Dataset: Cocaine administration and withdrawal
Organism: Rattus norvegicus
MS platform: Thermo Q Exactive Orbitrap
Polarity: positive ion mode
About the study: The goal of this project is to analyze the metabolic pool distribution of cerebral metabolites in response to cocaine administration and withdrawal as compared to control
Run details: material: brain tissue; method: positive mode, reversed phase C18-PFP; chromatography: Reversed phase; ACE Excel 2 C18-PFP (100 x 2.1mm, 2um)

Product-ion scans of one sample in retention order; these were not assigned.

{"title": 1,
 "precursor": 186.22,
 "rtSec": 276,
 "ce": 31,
 "msms": [[168.95, 100], [110.06, 97], [167.05, 88], [168.10, 46], [157.13, 21], [153.11, 19], [123.21, 18], [170.14, 16], [158.23, 16], [140.10, 16], [139.24, 15], [149.16, 14], [143.16, 14], [141.07, 14]]}

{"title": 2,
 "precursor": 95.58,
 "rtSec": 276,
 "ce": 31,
 "msms": [[67.04, 100], [63.06, 32], [68.09, 32]]}

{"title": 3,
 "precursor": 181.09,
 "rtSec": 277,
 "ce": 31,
 "msms": [[134.14, 100], [133.16, 63], [149.00, 38], [135.10, 24], [163.07, 10], [162.06, 4], [132.34, 4], [161.12, 2], [152.11, 2], [153.05, 2], [138.17, 1], [136.16, 1], [164.21, 1], [121.18, 1]]}

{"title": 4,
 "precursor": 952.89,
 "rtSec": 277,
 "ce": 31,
 "msms": [[934.49, 100], [935.38, 47], [933.46, 42], [940.09, 39], [697.72, 38], [762.28, 34], [788.32, 32], [908.51, 29], [924.81, 25], [920.42, 25], [943.28, 24], [906.71, 24], [491.04, 24], [895.53, 23]]}

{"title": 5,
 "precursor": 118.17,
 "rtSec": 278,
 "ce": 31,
 "msms": [[72.11, 100], [100.07, 1]]}

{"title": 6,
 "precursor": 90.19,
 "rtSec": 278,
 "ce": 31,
 "msms": [[72.06, 100], [62.10, 43], [61.31, 19], [58.05, 5], [73.19, 5], [90.20, 2]]}

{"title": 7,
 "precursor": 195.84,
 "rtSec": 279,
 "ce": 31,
 "msms": [[163.96, 100], [163.26, 28], [151.06, 16], [177.07, 15], [178.04, 11], [149.14, 4], [167.09, 4], [154.04, 4], [179.12, 3], [153.13, 3], [150.36, 3], [139.13, 2], [152.16, 2], [137.20, 2]]}

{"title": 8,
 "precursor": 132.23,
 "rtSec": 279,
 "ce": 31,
 "msms": [[86.14, 100]]}

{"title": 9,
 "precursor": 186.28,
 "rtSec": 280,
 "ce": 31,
 "msms": [[169.14, 100], [110.10, 95], [167.10, 93], [168.25, 65], [157.03, 26], [154.06, 22], [139.25, 21], [140.19, 20], [153.10, 19], [111.15, 18], [141.14, 18], [123.14, 17], [155.04, 17], [158.18, 15]]}

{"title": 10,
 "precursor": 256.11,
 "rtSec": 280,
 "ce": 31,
 "msms": [[239.11, 100]]}

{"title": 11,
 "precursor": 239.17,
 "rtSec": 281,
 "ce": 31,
 "msms": [[147.15, 100], [175.17, 93], [133.16, 21], [221.10, 18], [176.19, 6], [188.13, 6], [148.14, 5], [179.15, 2], [206.07, 2], [135.22, 2], [134.22, 2], [193.17, 1], [165.20, 1], [203.12, 1]]}

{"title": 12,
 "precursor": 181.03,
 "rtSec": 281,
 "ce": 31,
 "msms": [[134.14, 100], [133.10, 58], [135.10, 24], [148.98, 14], [163.08, 8], [162.03, 5], [132.36, 5], [160.93, 3], [152.11, 2], [153.19, 2], [136.07, 1], [138.15, 1], [164.11, 1]]}

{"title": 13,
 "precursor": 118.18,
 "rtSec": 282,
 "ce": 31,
 "msms": [[72.11, 100], [100.02, 2]]}

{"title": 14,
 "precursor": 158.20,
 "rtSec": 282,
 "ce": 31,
 "msms": [[102.10, 100], [103.18, 6], [116.12, 6], [57.20, 3], [158.14, 2], [74.17, 1]]}

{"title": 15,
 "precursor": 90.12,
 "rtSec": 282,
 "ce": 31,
 "msms": [[72.05, 100], [62.06, 40], [61.30, 24], [57.07, 7], [90.15, 4], [58.09, 3], [73.07, 2], [59.04, 2], [53.27, 1]]}

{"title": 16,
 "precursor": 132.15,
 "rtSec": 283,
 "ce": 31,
 "msms": [[86.13, 100], [104.11, 1], [113.02, 1], [114.05, 1]]}

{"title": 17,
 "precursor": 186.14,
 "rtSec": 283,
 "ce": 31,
 "msms": [[167.07, 100], [168.99, 73], [110.10, 72], [168.21, 48], [153.08, 17], [123.18, 17], [157.07, 17], [149.19, 16], [139.19, 16], [154.01, 13], [170.01, 11], [140.04, 10], [111.05, 9], [126.17, 8]]}

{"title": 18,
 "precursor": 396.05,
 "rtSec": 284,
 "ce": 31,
 "msms": [[153.10, 100], [264.81, 61], [378.07, 41], [351.04, 39], [377.14, 38], [378.97, 29], [366.88, 27], [352.20, 27], [365.33, 26], [364.10, 25], [363.22, 24], [321.10, 23], [349.06, 23], [350.16, 23]]}

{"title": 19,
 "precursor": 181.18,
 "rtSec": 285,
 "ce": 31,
 "msms": [[134.15, 100], [133.16, 59], [135.19, 27], [149.01, 25], [163.13, 6], [162.07, 5], [132.19, 4], [136.14, 3], [160.97, 2], [164.10, 2], [152.04, 2], [153.02, 2]]}

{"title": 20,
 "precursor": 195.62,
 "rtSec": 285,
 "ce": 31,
 "msms": [[163.98, 100], [163.00, 77], [151.05, 68], [177.09, 48], [178.07, 29], [154.17, 17], [167.18, 16], [148.93, 14], [133.10, 11], [139.16, 11], [152.02, 8], [150.06, 7], [153.06, 7], [89.08, 7]]}

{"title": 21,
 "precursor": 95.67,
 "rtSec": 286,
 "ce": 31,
 "msms": [[67.21, 100], [63.34, 45], [68.20, 40], [79.11, 19]]}

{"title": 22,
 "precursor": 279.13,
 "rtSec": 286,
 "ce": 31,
 "msms": [[201.08, 100], [202.05, 12], [279.11, 9], [219.00, 4], [204.87, 2]]}

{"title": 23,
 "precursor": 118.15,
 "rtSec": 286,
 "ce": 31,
 "msms": [[72.10, 100], [100.07, 2], [85.07, 1]]}

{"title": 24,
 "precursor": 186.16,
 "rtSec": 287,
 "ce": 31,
 "msms": [[167.05, 100], [110.07, 77], [169.06, 76], [168.22, 52], [153.01, 19], [139.10, 18], [123.13, 17], [149.11, 17], [157.04, 17], [154.05, 16], [140.10, 13], [143.05, 13], [111.11, 10], [151.08, 9]]}

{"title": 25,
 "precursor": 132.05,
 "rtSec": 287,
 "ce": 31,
 "msms": [[86.27, 100]]}

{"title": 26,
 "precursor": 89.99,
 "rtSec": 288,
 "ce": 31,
 "msms": [[71.98, 100], [62.06, 38], [61.00, 13], [57.13, 7], [90.28, 5], [73.12, 4], [58.25, 3]]}

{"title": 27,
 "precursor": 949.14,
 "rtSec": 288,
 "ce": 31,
 "msms": [[929.27, 100], [920.06, 67], [753.75, 36], [929.88, 36], [900.11, 36], [932.85, 35], [899.09, 35], [869.33, 33], [905.55, 32], [785.96, 31], [638.92, 28], [926.01, 28], [801.49, 28], [904.40, 28]]}

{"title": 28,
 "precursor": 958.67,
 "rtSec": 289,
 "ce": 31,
 "msms": [[939.78, 100], [940.98, 89], [835.53, 51], [928.03, 47], [899.57, 38], [915.91, 27], [501.33, 26], [808.16, 25], [914.52, 24], [948.31, 23], [863.22, 22], [930.97, 21], [898.73, 20], [882.27, 18]]}

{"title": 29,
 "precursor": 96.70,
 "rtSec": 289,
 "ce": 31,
 "msms": [[69.23, 100], [79.13, 94], [55.14, 60], [68.62, 14], [67.23, 7], [97.05, 7], [79.73, 5]]}

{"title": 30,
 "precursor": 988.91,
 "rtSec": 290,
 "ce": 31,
 "msms": [[919.01, 100], [969.52, 63], [938.93, 59], [970.53, 56], [909.26, 34], [834.76, 31], [937.83, 31], [741.17, 27], [919.70, 25], [971.60, 24], [751.47, 23], [742.66, 20], [980.83, 18], [947.75, 17]]}
